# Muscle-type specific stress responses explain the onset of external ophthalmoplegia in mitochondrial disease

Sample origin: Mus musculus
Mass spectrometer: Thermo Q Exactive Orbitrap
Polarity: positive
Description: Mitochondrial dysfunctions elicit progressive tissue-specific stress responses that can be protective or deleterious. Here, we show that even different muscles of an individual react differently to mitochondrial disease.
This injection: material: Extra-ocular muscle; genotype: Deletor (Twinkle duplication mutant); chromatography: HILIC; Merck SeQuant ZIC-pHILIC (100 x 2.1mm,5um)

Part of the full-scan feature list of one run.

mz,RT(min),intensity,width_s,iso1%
74.096,0.12,1.0e7,11,-
83.060,0.34,3.5e6,21,-
74.096,0.46,4.5e6,10,-
83.060,0.70,2.9e6,6,-
118.086,0.78,6.6e6,10,-
118.086,0.92,6.5e6,8,-
118.086,0.98,7.6e6,7,-
74.096,0.98,5.5e6,7,-
83.060,0.98,3.2e6,8,-
83.060,1.02,2.9e6,13,-
118.086,1.30,8.4e6,18,-
74.096,1.30,4.8e6,12,-
83.060,1.30,2.6e6,10,-
171.113,1.36,2.4e6,79,-
118.086,1.46,9.2e6,7,-
118.086,1.54,1.2e7,5,-
74.096,1.54,7.3e6,12,-
74.096,1.60,4.0e6,7,-
74.096,1.78,4.3e6,11,-
714.468,2.05,2.6e8,13,45
79.384,2.05,1.2e7,13,-
536.165,2.05,6.2e6,13,47
79.495,2.05,5.4e6,12,-
680.480,2.05,4.7e6,12,48
79.383,2.05,4.4e6,5,-
159.076,2.05,3.9e6,16,-
730.463,2.05,2.3e6,13,52
79.383,2.07,3.6e6,16,-
441.788,2.09,2.2e6,14,58
316.285,2.11,1.4e7,14,20
281.247,2.11,5.8e6,21,-
299.258,2.13,3.6e7,14,20
502.316,2.13,8.7e6,16,30
271.227,2.13,7.6e6,14,19
485.289,2.13,2.0e6,15,31
313.237,2.15,5.7e6,13,22
330.264,2.15,5.4e6,14,21
416.228,2.15,4.6e6,13,24
288.253,2.15,2.8e6,15,17
297.242,2.19,7.3e6,14,16
295.227,2.19,6.3e6,15,19
311.258,2.19,4.9e6,20,20
376.342,2.19,3.5e6,21,22
430.243,2.19,3.1e6,15,26
279.232,2.19,3.0e6,21,20
675.676,2.19,2.9e6,19,55
599.390,2.19,2.9e6,16,39
338.342,2.21,4.0e7,24,25
390.311,2.21,1.2e7,22,25
336.326,2.21,4.6e6,22,29
355.284,2.21,4.3e6,16,24
330.300,2.21,3.5e6,20,20
329.269,2.21,3.0e6,17,-
285.206,2.21,2.8e6,13,17
310.310,2.21,2.0e6,27,22
454.291,2.23,1.1e7,20,25
313.274,2.23,7.0e6,20,16
390.323,2.23,4.3e6,12,28
352.321,2.23,2.8e6,17,26
344.279,2.23,2.4e6,17,18
359.315,2.23,2.3e6,24,21
372.347,2.23,2.2e6,21,35
267.195,2.23,2.2e6,16,-
302.233,2.23,2.2e6,27,-
346.295,2.23,2.1e6,19,30
331.284,2.25,7.1e6,19,17
348.311,2.25,7.0e6,19,21
373.295,2.25,4.0e6,16,24
323.222,2.25,3.7e6,19,21
322.238,2.25,2.9e6,20,19
309.242,2.25,2.9e6,19,-
327.253,2.25,2.6e6,19,16
314.269,2.25,2.5e6,16,19
290.196,2.27,4.2e6,17,-
485.358,2.27,3.0e6,17,30
307.227,2.27,2.5e6,20,23
269.211,2.27,2.3e6,16,19
325.237,2.27,2.2e6,21,-
270.083,2.29,7.1e6,15,8
393.251,2.29,2.6e6,20,20
310.222,2.29,2.2e6,16,-
241.180,2.30,2.5e6,19,-
296.207,2.34,2.7e6,13,-
279.180,2.34,2.4e6,14,-
380.192,2.34,2.3e6,10,-
316.212,2.36,4.1e7,17,17
243.183,2.36,9.9e6,24,28
213.148,2.36,4.9e6,22,13
250.180,2.36,2.5e6,19,-
282.279,2.36,2.5e6,30,-
243.159,2.36,2.4e6,15,-
225.148,2.36,2.1e6,17,-
276.181,2.36,2.1e6,20,-
230.175,2.36,2.0e6,26,-
309.227,2.38,5.3e6,14,19
268.191,2.38,5.2e6,17,18
326.254,2.38,3.7e6,13,-
181.122,2.38,2.6e6,19,-
216.159,2.38,2.5e6,31,-
241.143,2.38,2.4e6,24,15
195.138,2.38,2.2e6,24,-
244.227,2.38,2.1e6,20,-
227.164,2.40,4.1e6,26,16
278.152,2.40,2.1e6,15,-
199.133,2.42,3.8e6,19,12
185.117,2.42,3.2e6,31,-
235.154,2.42,2.7e6,14,-
221.138,2.42,2.4e6,15,-
227.128,2.42,2.4e6,16,-
211.169,2.42,2.3e6,17,-
246.170,2.42,2.2e6,24,-
228.196,2.44,7.5e6,20,16
229.143,2.44,2.8e6,16,17
213.112,2.44,2.2e6,19,-
251.185,2.46,2.6e7,14,12
202.144,2.46,4.5e6,21,12
346.222,2.46,2.8e6,17,22
211.133,2.46,2.6e6,19,-
244.191,2.48,1.2e7,10,13
226.180,2.48,6.4e6,12,15
188.164,2.48,2.7e6,22,-
216.123,2.50,3.0e6,22,-
199.096,2.50,2.5e6,26,-
484.231,2.52,3.4e6,12,22
171.102,2.52,3.1e6,28,-
432.280,2.54,2.7e6,13,19
202.107,2.54,2.6e6,16,-
217.107,2.54,2.0e6,26,-
215.128,2.56,3.8e6,17,13
290.269,2.56,3.2e6,15,18
278.186,2.56,3.2e6,24,37
197.117,2.56,2.9e6,16,-
270.218,2.56,2.3e6,14,-
232.154,2.56,2.1e6,14,-
174.149,2.58,9.4e7,6,-
388.254,2.61,3.4e6,13,23
166.123,2.61,2.8e6,17,-
193.143,2.63,2.4e7,12,10
420.259,2.63,7.7e6,14,22
220.110,2.63,5.7e6,14,8
210.170,2.63,5.6e6,10,7
167.107,2.63,3.4e6,33,11
155.107,2.63,2.8e6,19,-
173.117,2.63,2.1e6,13,-
174.149,2.65,1.3e8,13,9
344.228,2.65,6.2e6,9,16
172.133,2.65,5.1e6,19,10
238.120,2.65,2.4e6,14,-
302.196,2.67,6.9e7,9,15
262.238,2.67,9.0e6,13,16
135.102,2.67,2.2e6,15,-
298.114,2.69,3.9e7,9,12
315.140,2.69,7.5e6,9,13
165.112,2.69,4.0e6,9,-
260.222,2.69,2.5e6,10,14
156.138,2.71,1.9e7,14,10
300.202,2.71,1.5e7,9,13
274.274,2.71,9.2e6,15,17
201.112,2.71,7.5e6,12,12
283.175,2.71,5.2e6,9,14
218.139,2.71,4.6e6,12,13
216.196,2.73,1.6e7,10,16
118.086,2.73,9.3e6,27,-
83.060,2.73,4.7e6,50,-
74.096,2.73,4.3e6,33,-
111.117,2.73,3.5e6,7,-
209.138,2.75,3.6e6,9,-
163.133,2.75,2.2e6,8,-
137.096,2.75,2.1e6,15,-
239.149,2.77,6.5e7,7,10
234.206,2.77,6.1e7,7,12
256.175,2.77,3.9e7,7,11
183.102,2.77,1.5e7,9,12
256.131,2.77,1.1e7,7,7
192.159,2.79,5.7e8,6,10
142.123,2.79,3.3e7,7,8
246.243,2.79,2.2e7,23,17
165.091,2.79,6.1e6,9,12
402.212,2.79,4.3e6,6,21
141.091,2.79,3.2e6,12,-
88.075,2.79,2.7e6,7,-
138.091,2.79,2.2e6,9,-
195.123,2.81,1.8e8,5,9
212.149,2.81,1.8e7,5,9
232.191,2.81,1.0e7,6,13
169.086,2.81,1.0e7,6,9
187.096,2.81,9.9e6,6,10
204.123,2.81,8.3e6,6,12
233.149,2.81,6.0e6,7,11
310.178,2.81,4.8e6,6,11
155.070,2.81,4.1e6,6,-
133.086,2.81,3.6e6,7,-
151.075,2.81,3.6e6,6,-
170.118,2.81,3.6e6,6,-
208.064,2.81,3.5e6,5,-
191.091,2.81,3.3e6,7,-
89.060,2.81,3.1e6,13,-
270.155,2.81,3.1e6,8,-
177.112,2.81,2.6e6,6,-
314.181,2.81,2.6e6,6,-
